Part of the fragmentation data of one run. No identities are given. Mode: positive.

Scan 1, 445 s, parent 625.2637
**very strong [over 50%]** 622.029
**strong [20 to 50%]** 623.032
**medium [5 to 20%]** 540.006
**weak [up to 5%]** 558.015	477.989

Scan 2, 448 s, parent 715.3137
**very strong [over 50%]** 715.312	592.268
**strong [20 to 50%]** 593.273
**medium [5 to 20%]** 594.275	533.254

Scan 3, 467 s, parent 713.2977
**very strong [over 50%]** 713.297
**strong [20 to 50%]** 607.253	578.254
**medium [5 to 20%]** 686.305	685.304	653.273	608.257	606.246	579.258	548.238	547.233
**weak [up to 5%]** 609.269	580.258	577.245

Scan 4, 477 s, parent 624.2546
**very strong [over 50%]** 622.029
**medium [5 to 20%]** 540.006
**weak [up to 5%]** 605.241	558.016	477.989

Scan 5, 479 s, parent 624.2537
**very strong [over 50%]** 622.028
**medium [5 to 20%]** 605.239	545.218	540.005

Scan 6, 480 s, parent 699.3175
**very strong [over 50%]** 699.317	592.268
**strong [20 to 50%]** 593.272
**medium [5 to 20%]** 594.276	533.254
**weak [up to 5%]** 577.250

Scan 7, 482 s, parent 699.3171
**very strong [over 50%]** 699.317	593.271	592.268
**medium [5 to 20%]** 594.271	533.262	517.385
**weak [up to 5%]** 563.223

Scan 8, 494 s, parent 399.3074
**very strong [over 50%]** 399.308
**strong [20 to 50%]** 175.016
**medium [5 to 20%]** 231.080
**weak [up to 5%]** 115.961	111.119

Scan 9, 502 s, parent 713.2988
**very strong [over 50%]** 713.297	653.275
**medium [5 to 20%]** 711.429	685.302	655.270	654.282	626.275	608.260	607.261

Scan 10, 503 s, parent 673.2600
**very strong [over 50%]** 551.206
**strong [20 to 50%]** 673.264	627.225	552.210
**medium [5 to 20%]** 628.228	553.206
**weak [up to 5%]** 671.303

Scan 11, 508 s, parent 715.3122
**very strong [over 50%]** 715.313
**medium [5 to 20%]** 655.291
**weak [up to 5%]** 687.322	686.273	657.298	656.297	627.252	594.275	593.281	592.275	533.258

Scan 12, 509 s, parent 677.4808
**very strong [over 50%]** 677.480
**medium [5 to 20%]** 366.131	365.139	337.106	184.073

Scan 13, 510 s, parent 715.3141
**very strong [over 50%]** 715.312
**medium [5 to 20%]** 655.293
**weak [up to 5%]** 713.293	593.292

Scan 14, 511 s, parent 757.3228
**very strong [over 50%]** 757.325
**strong [20 to 50%]** 697.298
**medium [5 to 20%]** 755.444	729.345	698.299	636.292	635.288	631.564	575.247	184.072
**weak [up to 5%]** 576.272

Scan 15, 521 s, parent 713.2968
**very strong [over 50%]** 607.256	547.233
**strong [20 to 50%]** 713.298	655.290	608.256	548.235
**medium [5 to 20%]** 656.293	609.263	606.256	593.273	580.269	579.259	549.244
**weak [up to 5%]** 573.489

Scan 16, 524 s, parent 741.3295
**very strong [over 50%]** 741.327
**strong [20 to 50%]** 636.295	635.283	606.284
**medium [5 to 20%]** 713.330	682.306	637.295	634.281	608.294	607.287	599.507	576.268	575.260	184.070

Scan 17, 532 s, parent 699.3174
**very strong [over 50%]** 699.319
**weak [up to 5%]** 640.299	639.291	593.281	533.253

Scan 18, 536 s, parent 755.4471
**very strong [over 50%]** 611.430	277.179
**strong [20 to 50%]** 612.432	137.059
**medium [5 to 20%]** 629.438	613.435	351.217	335.260	295.193	278.184	249.186	231.175
**weak [up to 5%]** 631.563

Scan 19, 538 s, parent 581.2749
**very strong [over 50%]** 581.277
**medium [5 to 20%]** 564.276	563.264	554.283	553.281
**weak [up to 5%]** 579.350	555.276	554.242	535.273	525.246	517.227	509.293	491.250	463.252

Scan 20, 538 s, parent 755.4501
**very strong [over 50%]** 612.436	611.433	277.181
**strong [20 to 50%]** 249.187	137.061
**medium [5 to 20%]** 637.241	629.444	613.441	593.272	351.215	335.258	295.191	278.181	231.176

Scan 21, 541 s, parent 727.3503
**very strong [over 50%]** 727.349	620.299
**strong [20 to 50%]** 621.302
**medium [5 to 20%]** 622.308	561.284	560.274
**weak [up to 5%]** 460.230

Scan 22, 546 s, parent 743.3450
**very strong [over 50%]** 743.344
**medium [5 to 20%]** 683.324	621.309
**weak [up to 5%]** 741.331	713.325	697.297	685.333	684.326	681.306	622.309	600.517	599.503	561.281	184.072

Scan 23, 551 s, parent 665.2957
**very strong [over 50%]** 633.273	573.248
**strong [20 to 50%]** 634.277	574.255
**medium [5 to 20%]** 635.272	605.275	602.255	601.247	575.261	148.997
**weak [up to 5%]** 576.271	539.375	487.210

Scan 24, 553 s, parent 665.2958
**very strong [over 50%]** 633.272	573.253
**strong [20 to 50%]** 634.274	574.254
**medium [5 to 20%]** 665.297	635.278	622.024	602.251	601.244	576.265	575.259	539.373
**weak [up to 5%]** 603.257

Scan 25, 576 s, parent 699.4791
**very strong [over 50%]** 699.476	401.354	384.326
**strong [20 to 50%]** 665.597	385.332
**medium [5 to 20%]** 697.324	666.600	651.315	575.505	573.489	402.358	355.301	337.096	131.086

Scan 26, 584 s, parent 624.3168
**very strong [over 50%]** 621.308
**strong [20 to 50%]** 622.311	561.287
**medium [5 to 20%]** 622.029	562.290

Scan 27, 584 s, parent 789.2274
**very strong [over 50%]** 621.309
**strong [20 to 50%]** 622.311
**medium [5 to 20%]** 623.313	184.073
**weak [up to 5%]** 665.640	664.620	622.241

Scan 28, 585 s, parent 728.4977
**very strong [over 50%]** 728.498
**medium [5 to 20%]** 604.538	603.537	602.525	601.524	599.501	552.500	389.245	337.107
**weak [up to 5%]** 605.547	505.337	183.036	148.995	117.082

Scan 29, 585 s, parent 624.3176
**very strong [over 50%]** 622.029
**strong [20 to 50%]** 621.307
**medium [5 to 20%]** 622.312	561.286	540.005

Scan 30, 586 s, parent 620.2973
**very strong [over 50%]** 540.005
**strong [20 to 50%]** 561.286	558.016	477.991
**medium [5 to 20%]** 593.277	562.290	541.010	475.995	455.989	415.972	413.976	393.971	351.960	331.953

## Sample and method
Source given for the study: food metagenome
Instrument: maXis
Run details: method: C18 reverse phase UHPLC, ESI positive, Bruker maXis impact HD; material: Marjoram; setting: solid material, frozen; extract: ethanol-water (19:1); food category: food_source_plant
Project: GFOP - Food - Beverage - Data set 1
